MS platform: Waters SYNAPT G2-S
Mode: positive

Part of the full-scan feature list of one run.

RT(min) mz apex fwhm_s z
0.14 521.884 2.7e3 7 -
0.16 666.401 3.0e3 6 -
0.17 569.380 2.9e3 5 -
0.17 582.905 2.7e3 7 -
0.26 537.395 4.3e4 8 1
0.26 553.373 2.5e4 10 1
0.28 515.413 6.5e3 4 -
0.28 556.443 3.4e3 5 -
0.29 631.471 5.4e3 13 -
0.29 932.864 4.9e3 4 -
0.31 486.247 1.3e4 10 2
0.31 535.349 7.4e3 14 -
0.31 931.454 7.0e3 13 -
0.31 300.157 6.8e3 13 -
0.31 657.484 5.9e3 19 -
0.31 604.538 5.5e3 19 -
0.31 746.369 4.9e3 8 -
0.31 904.834 4.8e3 4 -
0.31 785.364 4.4e3 21 -
0.31 602.523 4.0e3 5 -
0.33 591.496 9.2e3 17 -
0.33 579.291 8.7e3 12 2
0.33 682.633 7.0e3 12 -
0.33 393.704 6.0e3 8 -
0.33 603.497 5.9e3 18 -
0.33 672.335 5.6e3 11 -
0.33 524.477 5.3e3 23 -
0.33 643.528 5.3e3 12 -
0.33 614.488 4.8e3 20 -
0.33 506.745 4.6e3 7 -
0.33 565.519 4.1e3 35 -
0.36 550.629 1.9e5 12 1
0.36 692.620 6.4e4 11 1
0.36 694.634 6.1e4 12 1
0.36 668.618 6.0e4 11 1
0.36 309.152 1.3e4 16 -
0.36 593.423 9.0e3 11 -
0.36 511.324 8.7e3 8 -
0.36 412.403 7.4e3 14 -
0.36 481.328 7.3e3 21 -
0.36 619.526 6.1e3 17 -
0.36 618.517 6.0e3 15 -
0.36 662.488 5.7e3 10 -
0.36 971.449 5.3e3 5 -
0.36 312.298 5.3e3 30 -
0.36 601.481 5.1e3 10 -
0.36 297.152 4.9e3 15 -
0.36 384.320 4.9e3 23 -
0.36 616.503 4.7e3 18 -
0.36 642.516 4.6e3 7 -
0.36 579.438 4.4e3 22 -
0.36 283.136 4.3e3 13 -
0.36 613.484 4.3e3 8 -
0.36 638.970 4.1e3 6 -
0.38 666.604 1.4e5 11 1
0.38 522.598 1.0e5 10 1
0.38 640.588 9.0e4 10 1
0.38 311.168 3.5e4 11 1
0.38 638.573 3.5e4 9 1
0.38 339.199 2.6e4 9 1
0.38 612.557 2.5e4 9 1
0.38 654.603 2.0e4 11 1
0.38 626.572 2.0e4 9 -
0.38 337.183 1.7e4 11 1
0.38 494.567 1.7e4 8 1
0.38 301.142 1.7e4 14 -
0.38 680.619 1.6e4 12 1
0.38 664.588 1.5e4 9 1
0.38 652.588 1.5e4 9 1
0.38 548.614 1.5e4 9 1
0.38 415.213 1.4e4 14 1
0.38 335.167 1.3e4 16 -
0.38 284.295 1.2e4 15 -
0.38 308.296 1.1e4 14 -
0.38 352.194 9.6e3 11 -
0.38 414.431 9.2e3 8 -
0.38 312.327 9.1e3 26 -
0.38 637.417 8.5e3 13 -
0.38 678.603 7.3e3 10 -
0.38 536.614 7.2e3 11 -
0.38 523.388 7.0e3 20 -
0.38 323.163 6.9e3 21 -
0.38 519.242 6.8e3 10 -
0.38 577.482 6.6e3 14 -
0.38 727.508 6.6e3 9 -
0.38 357.209 6.3e3 7 -
0.38 751.486 6.3e3 13 -
0.38 535.435 5.9e3 17 -
0.38 610.542 5.9e3 5 -
0.38 549.451 5.9e3 13 -
0.38 751.573 5.5e3 14 -
0.38 610.579 5.5e3 7 -
0.38 411.348 5.5e3 25 -
0.38 453.365 5.4e3 19 -
0.38 385.179 5.1e3 24 -
0.38 325.184 5.1e3 16 -
0.38 783.072 5.1e3 4 2
0.38 691.494 5.1e3 19 -
0.38 629.512 4.9e3 17 -
0.38 460.274 4.8e3 6 -
0.38 409.331 4.7e3 36 -
0.38 439.344 4.7e3 10 -
0.38 410.388 4.6e3 15 -
0.38 250.179 4.5e3 50 -
0.38 697.012 4.5e3 12 -
0.38 439.381 4.5e3 5 -
0.38 310.283 4.4e3 19 -
0.38 700.559 4.3e3 20 -
0.38 463.378 4.2e3 7 -
0.38 663.312 3.8e3 8 -
0.38 277.215 3.8e3 43 -
0.40 437.194 1.8e4 10 -
0.40 244.264 1.6e4 10 -
0.40 453.168 1.4e4 10 1
0.40 167.994 1.2e4 10 -
0.40 152.017 7.2e3 6 -
0.40 310.311 7.0e3 19 -
0.40 182.191 5.8e3 9 -
0.40 449.359 5.7e3 27 -
0.40 435.346 5.0e3 12 -
0.40 756.529 4.7e3 4 -
0.40 473.400 4.4e3 11 -
0.40 256.265 4.3e3 9 -
0.40 726.032 4.3e3 8 -
0.41 272.295 5.8e3 9 -
0.41 309.243 3.9e3 9 -
0.45 327.200 3.9e3 37 -
0.47 538.363 6.6e3 19 -
0.47 761.468 3.8e3 11 -
0.52 457.352 3.6e3 83 -
0.52 776.486 3.3e3 34 -
0.52 307.194 2.8e3 9 -
0.54 621.420 4.3e3 7 -
0.54 443.205 4.0e3 65 -
0.54 608.392 3.5e3 29 -
0.55 605.454 3.7e3 43 -
0.55 512.416 3.0e3 5 -
0.55 459.306 2.8e3 10 -
0.57 367.147 2.9e3 11 -
0.59 655.470 3.6e3 34 -
0.59 437.191 3.3e3 7 -
0.59 450.266 2.8e3 8 -
0.59 339.252 2.4e3 9 -
0.60 593.424 6.8e3 24 -
0.60 383.249 6.5e3 72 -
0.60 487.211 5.5e3 22 -
0.60 723.492 3.4e3 10 -
0.60 410.387 2.7e3 12 -
0.62 430.244 2.9e3 13 -
0.62 611.925 2.7e3 10 -
0.64 666.402 3.4e3 36 -
0.67 747.489 2.9e3 14 -
0.67 467.410 2.7e3 21 -
0.69 735.522 3.2e3 11 -
0.69 331.123 3.0e3 30 -
0.69 367.283 2.9e3 16 -
0.71 582.905 3.2e3 9 -
0.71 582.261 2.5e3 16 -
0.72 421.330 4.5e3 13 -
0.72 399.279 3.3e3 12 -
0.72 618.517 2.7e3 15 -
0.74 415.234 3.8e3 33 -
0.74 415.275 3.1e3 24 -
0.74 473.400 2.4e3 12 -
0.76 339.159 2.9e3 48 -
0.76 851.607 2.9e3 34 -
0.78 397.383 2.4e3 15 -
0.79 450.267 2.5e3 8 -
0.83 721.435 3.3e3 28 -
0.83 708.450 2.7e3 27 -
0.83 1025.734 2.6e3 17 -
0.83 84.960 2.6e3 53 -
0.85 525.288 3.5e3 57 -
0.85 497.311 3.3e3 10 -
0.85 469.355 2.9e3 20 -
0.85 783.573 2.7e3 13 -
0.85 1078.820 2.7e3 17 -
0.85 614.487 2.4e3 9 -
0.86 331.156 2.4e3 7 -
0.88 619.285 2.6e3 18 -
0.88 281.247 2.5e3 33 -
0.90 561.399 3.2e3 34 -
0.90 437.189 2.9e3 37 -
0.90 560.280 2.8e3 80 -
0.90 459.306 2.7e3 10 -
0.91 621.423 4.3e3 23 -
0.91 512.340 3.0e3 12 -
0.91 425.328 2.9e3 5 -
0.91 523.388 2.9e3 23 -
0.91 659.399 2.9e3 34 -
0.91 451.159 2.7e3 24 -
0.93 411.349 3.1e3 25 -
0.93 657.483 3.0e3 11 -
0.93 565.519 2.9e3 21 -
0.93 419.316 2.8e3 51 -
0.93 430.245 2.6e3 17 -
0.93 662.486 2.5e3 15 -
0.93 627.574 2.3e3 10 -
0.95 513.349 3.6e3 8 -
0.95 554.382 3.4e3 9 -
0.95 691.492 2.8e3 20 -
0.95 450.267 2.5e3 8 -
0.98 468.390 2.8e3 20 -
1.00 421.268 2.5e3 25 -
1.00 563.306 2.5e3 20 -
1.02 280.225 2.9e3 51 -
1.02 538.491 2.9e3 51 -
1.02 453.366 2.7e3 7 -
1.02 501.378 2.5e3 9 -
1.03 371.228 3.4e3 56 -
1.03 481.401 2.9e3 13 -
1.07 403.225 3.1e3 33 -
1.07 582.904 2.9e3 13 -
1.09 383.213 3.3e3 31 -
1.09 415.253 3.3e3 12 -
1.09 689.410 2.8e3 7 -
1.09 556.443 2.8e3 40 -
1.09 521.883 2.5e3 22 -
1.09 356.226 2.4e3 7 -
1.10 578.522 2.8e3 9 -
1.10 646.509 2.6e3 9 -
1.10 547.231 2.5e3 10 -
1.10 285.174 2.2e3 9 -
1.14 511.318 3.3e3 17 -
1.14 606.970 2.3e3 13 -
1.16 805.495 3.0e3 31 -
1.17 453.366 3.2e3 10 -
1.17 384.320 2.4e3 10 -
1.19 385.263 3.1e3 26 -
1.19 579.435 2.9e3 25 -
1.21 621.426 4.2e3 19 -
1.21 425.328 2.9e3 21 -
1.21 512.416 2.9e3 33 -
1.21 751.485 2.8e3 23 -
1.21 481.401 2.7e3 10 -
1.21 385.179 2.6e3 8 -
1.22 450.376 3.0e3 33 -
1.22 347.121 2.9e3 53 -
1.22 790.588 2.5e3 14 -
1.24 723.491 3.4e3 12 -
1.24 507.431 3.3e3 7 -
1.24 657.486 3.2e3 22 -
1.24 607.470 3.0e3 20 -
1.24 727.508 2.6e3 8 -
1.26 539.361 3.8e3 15 -
1.26 582.905 3.0e3 8 -
1.26 523.388 2.9e3 20 -
1.26 415.277 2.8e3 10 -
1.26 659.400 2.4e3 15 -
1.26 397.383 2.3e3 10 -
1.26 1029.489 2.3e3 19 -
1.29 258.247 3.6e3 10 -
1.29 337.237 3.3e3 8 -
1.29 415.235 3.3e3 14 -
1.29 614.486 2.7e3 29 -
1.29 331.123 2.4e3 17 -
1.31 513.354 2.7e3 12 -
1.31 638.970 2.6e3 34 -
1.31 337.106 2.2e3 8 -
1.33 511.317 3.3e3 12 -
1.33 655.470 2.9e3 42 -
1.33 339.251 2.7e3 15 -
1.33 326.379 2.3e3 11 -
1.34 666.404 3.0e3 13 -
1.34 450.267 2.4e3 19 -
1.34 214.918 2.4e3 5 -
1.36 565.344 5.8e3 16 -
1.36 848.632 2.3e3 4 -
1.38 608.392 3.6e3 26 -
1.38 637.419 3.3e3 14 -
1.38 1025.733 2.6e3 28 -
1.40 433.380 3.2e3 10 -
1.41 449.362 4.3e3 9 -
1.41 269.267 2.7e3 23 -
1.41 565.518 2.7e3 12 -
1.41 277.215 2.5e3 21 -
1.45 507.428 4.2e3 27 -
1.45 363.197 3.3e3 24 -
1.45 449.792 2.9e3 69 -
1.45 614.062 2.8e3 45 -
1.45 467.375 2.3e3 12 -
1.47 337.246 2.6e3 8 -
1.47 727.507 2.5e3 10 -
1.48 487.195 3.7e3 37 -
1.48 521.883 2.9e3 22 -
1.48 642.594 2.9e3 29 -
1.48 566.355 2.7e3 10 -
1.48 250.179 2.3e3 13 -
1.50 663.454 3.1e3 7 -
1.50 673.375 3.0e3 13 -
1.50 1078.818 2.8e3 39 -
1.50 421.268 2.4e3 11 -
1.52 371.242 2.3e3 9 -
1.52 460.276 2.1e3 6 -
1.55 776.486 2.9e3 39 -
1.55 469.354 2.9e3 25 -
1.55 569.315 2.6e3 18 -
1.55 520.335 2.4e3 5 -
1.57 258.246 3.8e3 16 -
1.57 481.401 2.9e3 32 -
1.57 607.469 2.7e3 13 -
1.57 689.412 2.3e3 7 -
1.57 501.227 2.3e3 10 -
1.60 337.237 2.9e3 11 -
1.60 367.282 2.6e3 10 -
1.60 732.546 2.5e3 20 -
1.60 163.148 2.2e3 13 -
1.62 673.284 2.6e3 36 -
1.64 641.511 2.5e3 19 -
1.64 529.349 2.4e3 9 -
1.65 603.442 2.7e3 15 -
1.67 1025.733 2.6e3 14 -
1.67 300.157 2.4e3 11 -
1.67 339.221 2.2e3 13 -
1.69 621.422 4.0e3 33 -
1.69 587.466 2.9e3 37 -
1.69 805.496 2.7e3 9 -
1.69 237.116 2.5e3 22 -
1.71 853.586 3.1e3 55 -
1.71 411.241 3.0e3 17 -
1.71 433.379 2.8e3 11 -
1.71 339.158 2.7e3 13 -
1.71 368.341 2.4e3 18 -
1.72 450.267 2.7e3 18 -
1.76 341.195 3.0e3 21 -
1.76 371.227 2.8e3 7 -
1.76 511.319 2.8e3 10 -
1.76 135.117 2.6e3 26 -
1.76 171.100 2.3e3 16 -
1.78 593.428 5.3e3 36 -
1.78 483.343 2.5e3 12 -
1.78 281.247 2.4e3 9 -
1.79 383.244 3.9e3 9 -
1.79 523.388 2.4e3 14 -
1.81 538.363 4.0e3 10 -
1.81 353.225 3.7e3 10 -
1.81 503.269 2.3e3 11 -
1.81 578.522 2.2e3 4 -
1.83 554.382 3.2e3 15 -
1.83 437.190 2.6e3 8 -
1.84 312.298 2.7e3 13 -
1.84 403.224 2.7e3 11 -
1.86 258.247 3.8e3 8 -
1.86 851.607 2.6e3 17 -
1.86 697.012 2.2e3 10 -
1.88 423.310 2.8e3 31 -
